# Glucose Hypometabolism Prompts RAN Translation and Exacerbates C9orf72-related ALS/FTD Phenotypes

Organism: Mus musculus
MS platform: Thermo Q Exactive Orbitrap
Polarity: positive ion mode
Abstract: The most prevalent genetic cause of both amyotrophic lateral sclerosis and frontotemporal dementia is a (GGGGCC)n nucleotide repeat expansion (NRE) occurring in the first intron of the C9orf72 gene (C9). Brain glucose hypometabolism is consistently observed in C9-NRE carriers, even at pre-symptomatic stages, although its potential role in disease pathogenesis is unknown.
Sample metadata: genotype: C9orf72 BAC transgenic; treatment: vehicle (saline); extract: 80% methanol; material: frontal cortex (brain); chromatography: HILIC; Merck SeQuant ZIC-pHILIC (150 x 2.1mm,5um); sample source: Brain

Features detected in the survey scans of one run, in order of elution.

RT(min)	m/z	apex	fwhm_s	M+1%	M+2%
11.65	187.107	4.8e4	55	-	-
11.65	123.091	4.7e4	29	-	-
11.65	184.061	3.6e4	15	-	-
11.65	438.051	3.5e4	7	-	-
11.65	137.107	3.0e4	33	-	-
11.65	263.060	2.9e4	7	-	-
11.67	235.079	7.0e4	17	-	-
11.67	99.055	6.9e4	359	-	-
11.67	337.123	6.4e4	8	-	-
11.67	165.113	5.8e4	156	-	-
11.67	290.268	5.0e4	34	-	-
11.67	304.174	4.4e4	360	-	-
11.67	178.070	4.0e4	8	-	-
11.67	329.004	3.9e4	20	-	-
11.67	156.070	3.4e4	13	-	-
11.67	390.081	3.3e4	7	-	-
11.67	252.143	3.1e4	18	-	-
11.67	183.061	2.5e4	5	-	-
11.69	228.026	2.3e5	10	-	-
11.69	249.107	1.2e5	12	-	-
11.69	289.078	6.9e4	12	-	-
11.69	137.065	5.8e4	42	-	-
11.69	134.081	4.1e4	57	-	-
11.69	132.081	3.8e4	15	-	-
11.69	108.068	3.1e4	22	-	-
11.69	358.134	2.9e4	8	-	-
11.71	205.034	3.3e5	17	-	-
11.71	172.060	2.5e5	15	-	-
11.71	250.050	2.2e5	11	-	-
11.71	343.011	1.6e5	11	-	-
11.71	183.052	1.4e5	12	-	-
11.71	143.023	1.2e5	15	-	-
11.71	325.091	1.0e5	11	-	-
11.71	102.091	8.7e4	372	-	-
11.71	142.033	7.8e4	14	-	-
11.71	331.089	6.3e4	7	-	-
11.71	179.982	6.3e4	16	-	-
11.71	128.081	5.0e4	43	-	-
11.71	285.068	4.8e4	10	-	-
11.71	102.066	4.8e4	205	-	-
11.71	587.064	4.7e4	7	-	-
11.71	120.966	4.4e4	21	-	-
11.71	270.147	4.3e4	17	-	-
11.71	156.083	3.4e4	9	-	-
11.71	153.077	3.1e4	20	-	-
11.71	216.160	3.0e4	7	-	-
11.71	612.110	2.8e4	6	-	-
11.73	305.026	2.5e5	15	-	-
11.73	565.082	2.3e5	10	-	-
11.73	449.108	1.0e5	13	-	-
11.73	446.045	1.0e5	12	-	-
11.73	335.134	9.8e4	11	-	-
11.73	258.144	6.5e4	10	-	-
11.73	520.180	6.4e4	21	-	-
11.73	146.165	6.1e4	9	-	-
11.73	205.118	4.5e4	11	-	-
11.73	132.081	4.2e4	15	-	-
11.73	175.118	3.8e4	23	-	-
11.73	89.071	3.8e4	33	-	-
11.73	423.139	3.7e4	6	-	-
11.73	224.185	3.6e4	27	-	-
11.73	138.066	3.1e4	23	-	-
11.73	319.160	3.0e4	8	-	-
11.73	349.000	2.9e4	17	-	-
11.73	521.173	2.7e4	10	-	-
11.75	74.096	3.7e5	368	-	-
11.75	559.156	2.3e5	13	24	-
11.75	466.019	9.7e4	10	-	-
11.75	186.123	9.1e4	365	-	-
11.75	706.100	7.5e4	7	-	-
11.75	263.086	7.0e4	13	-	-
11.75	315.157	6.4e4	12	-	-
11.75	395.159	4.3e4	19	-	-
11.75	185.990	4.0e4	16	-	-
11.75	249.143	3.5e4	15	-	-
11.75	607.037	3.3e4	5	-	-
11.75	136.087	3.3e4	10	-	-
11.75	133.076	3.0e4	143	-	-
11.77	290.145	1.4e5	10	-	-
11.77	508.169	1.3e5	12	-	-
11.77	304.160	6.7e4	10	-	-
11.77	327.007	6.2e4	21	-	-
11.77	227.060	4.0e4	22	-	-
11.77	147.070	3.5e4	37	-	-
11.77	113.090	3.3e4	22	-	-
11.77	94.065	2.7e4	27	-	-
11.77	199.107	2.5e4	10	-	-
11.77	92.070	2.5e4	11	-	-
11.80	166.097	1.0e5	372	-	-
11.80	562.093	9.4e4	12	-	-
11.80	235.912	4.7e4	21	-	-
11.80	132.071	4.3e4	23	-	-
11.80	229.154	3.7e4	46	-	-
11.80	142.037	3.3e4	7	-	-
11.80	147.055	2.6e4	11	-	-
11.80	218.149	2.6e4	7	-	-
11.82	268.102	3.5e5	29	11	-
11.82	233.914	6.0e4	27	-	-
11.82	443.081	5.1e4	18	-	-
11.82	259.113	3.2e4	15	-	-
11.82	100.039	2.2e4	10	-	-
11.84	302.062	2.8e5	16	11	-
11.84	260.052	1.4e5	12	-	-
11.84	455.057	1.3e5	10	-	-
11.84	513.063	1.2e5	10	-	-
11.84	477.040	5.8e4	11	-	-
11.84	596.076	5.1e4	7	-	-
11.84	82.048	4.5e4	109	-	-
11.84	127.061	3.9e4	26	-	-
11.84	654.081	3.5e4	6	-	-
11.84	161.070	3.4e4	27	-	-
11.84	200.022	3.3e4	53	-	-
11.84	358.163	2.9e4	7	-	-
11.84	165.065	2.7e4	15	-	-
11.84	184.096	2.4e4	9	-	-
11.84	184.107	2.4e4	9	-	-
11.84	286.102	2.0e4	7	-	-
11.86	176.066	3.5e5	11	-	-
11.86	252.072	2.4e5	10	-	-
11.86	310.112	2.3e5	23	12	-
11.86	372.044	1.8e5	12	-	-
11.86	470.142	1.4e5	27	21	-
11.86	274.067	1.2e5	12	-	-
11.86	292.102	4.8e4	21	-	-
11.86	156.065	4.3e4	23	-	-
11.86	535.045	3.9e4	11	-	-
11.86	380.111	3.3e4	11	-	-
11.86	181.097	3.3e4	21	-	-
11.86	479.003	3.2e4	9	-	-
11.86	181.036	2.8e4	11	-	-
11.86	165.102	1.8e4	13	-	-
11.88	190.047	3.9e5	11	-	-
11.88	280.102	3.4e5	41	13	-
11.88	231.026	3.4e5	13	-	-
11.88	116.010	2.0e5	12	-	-
11.88	284.052	1.2e5	14	-	-
11.88	394.026	8.3e4	13	-	-
11.88	150.076	4.6e4	11	-	-
11.88	152.081	3.8e4	357	-	-
11.88	358.003	2.1e4	6	-	-
11.90	98.984	3.6e5	11	-	-
11.90	202.070	3.0e5	10	-	-
11.90	214.047	2.8e5	11	-	-
11.90	248.052	1.9e5	13	-	-
11.90	345.033	1.8e5	9	-	-
11.90	115.039	5.5e4	12	-	-
11.90	174.076	4.4e4	44	-	-
11.90	133.049	4.0e4	9	-	-
11.90	486.052	3.6e4	6	-	-
11.90	216.984	3.1e4	7	-	-
11.90	440.132	2.4e4	10	-	-
11.92	238.091	1.1e5	17	-	-
11.92	320.073	4.4e4	9	-	-
11.92	425.020	4.2e4	7	-	-
11.92	566.039	3.7e4	7	-	-
11.92	508.034	3.0e4	9	-	-
11.92	256.999	2.4e4	5	-	-
11.94	336.021	1.4e5	13	-	-
11.94	261.119	1.3e5	12	-	-
11.94	306.057	8.7e4	12	-	-
11.94	257.148	6.1e4	48	-	-
11.94	367.015	4.4e4	6	-	-
11.94	230.101	4.4e4	10	-	-
11.94	324.044	3.1e4	17	-	-
11.94	213.159	2.7e4	34	-	-
11.96	253.007	2.0e5	15	-	-
11.96	191.010	1.4e5	12	-	-
11.96	228.122	4.5e4	22	-	-
11.96	227.031	4.3e4	12	-	-
11.96	329.004	3.3e4	13	-	-
11.96	392.031	3.0e4	8	-	-
11.96	76.076	2.5e4	18	-	-
11.96	96.063	2.3e4	6	-	-
11.98	120.065	3.8e5	11	-	-
11.98	255.063	2.1e5	10	-	-
11.98	209.020	1.8e5	13	-	-
11.98	122.027	1.1e5	31	-	-
11.98	346.125	7.4e4	9	-	-
11.98	117.065	5.1e4	364	-	-
11.98	323.108	4.4e4	17	-	-
11.98	386.059	4.1e4	9	-	-
11.98	198.086	3.8e4	13	-	-
11.98	210.976	3.3e4	7	-	-
11.98	111.044	3.1e4	16	-	-
11.98	140.034	2.9e4	22	-	-
11.98	258.983	2.4e4	8	-	-
11.98	219.174	2.2e4	12	-	-
12.00	317.073	2.4e5	11	-	-
12.00	272.979	1.5e5	10	-	-
12.00	400.243	1.2e5	33	-	-
12.00	206.065	1.1e5	8	-	-
12.00	166.086	9.6e4	176	-	-
12.00	250.091	9.3e4	12	-	-
12.00	262.068	6.5e4	13	-	-
12.00	374.005	6.0e4	16	-	-
12.00	176.961	5.9e4	12	-	-
12.00	126.091	5.6e4	232	-	-
12.00	132.065	5.4e4	104	-	-
12.00	370.049	4.7e4	11	-	-
12.00	701.094	3.5e4	7	-	-
